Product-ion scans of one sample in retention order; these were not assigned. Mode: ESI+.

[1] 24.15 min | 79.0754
<mzs>61.0108 62.0186 63.9979</mzs>
<intensities>35 7 100</intensities>

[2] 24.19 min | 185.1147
<mzs>51.0147 77.0950 139.0423 153.0889 156.8917 157.1012 185.1150</mzs>
<intensities>4 4 5 6 4 4 100</intensities>

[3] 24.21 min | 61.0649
<mzs>61.0398 61.0650 61.0843</mzs>
<intensities>12 100 50</intensities>

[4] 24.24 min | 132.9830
<mzs>59.9305 68.9822 86.9928 91.0242 101.0084 105.0034 105.0401 105.0701 118.9674 119.0190 123.0138 132.9832</mzs>
<intensities>7 16 32 10 12 72 4 5 26 100 19 8</intensities>

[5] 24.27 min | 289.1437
<mzs>54.9150 62.9820 120.9568 201.0886 243.1747 251.8478 271.1690 275.0065 289.1414</mzs>
<intensities>10 14 36 19 12 14 22 17 100</intensities>

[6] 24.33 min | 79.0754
<mzs>61.0108 62.0186 63.9979</mzs>
<intensities>31 10 100</intensities>

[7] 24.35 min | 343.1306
<mzs>90.9767 142.9386 232.0857 271.1513 271.1875 311.1260 343.1313</mzs>
<intensities>1 10 1 1 1 9 100</intensities>

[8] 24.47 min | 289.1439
<mzs>90.9767 120.9566 220.9342 289.1410</mzs>
<intensities>100 6 9 19</intensities>

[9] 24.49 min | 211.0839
<mzs>80.9479 98.9841 185.8908 191.9586 211.0844</mzs>
<intensities>6 11 7 7 100</intensities>

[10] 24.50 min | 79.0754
<mzs>61.0108 62.0187 63.9979</mzs>
<intensities>40 9 100</intensities>

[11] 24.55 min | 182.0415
<mzs>84.9598 85.9631 102.9703 103.9739 116.9861 117.9894 120.9810 134.9965 135.9928 135.9999</mzs>
<intensities>100 33 16 5 13 9 7 12 5 9</intensities>

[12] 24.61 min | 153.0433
<mzs>56.9650 70.9805 88.9527 88.9911 104.9482 106.9638 116.9481 118.9638 120.9794 122.9587 124.9743 134.9587 136.9744 138.9899</mzs>
<intensities>12 7 16 5 57 100 6 21 59 16 9 11 10 6</intensities>

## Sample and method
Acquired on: Q Exactive HF
Study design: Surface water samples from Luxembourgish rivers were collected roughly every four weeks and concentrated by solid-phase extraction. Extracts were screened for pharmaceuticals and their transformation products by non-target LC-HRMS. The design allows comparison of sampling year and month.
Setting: river, Luxembourg monitoring
Extract: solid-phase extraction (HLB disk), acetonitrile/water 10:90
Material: river surface water
Method: LC-HRMS Q Exactive HF, positive mode
Dataset: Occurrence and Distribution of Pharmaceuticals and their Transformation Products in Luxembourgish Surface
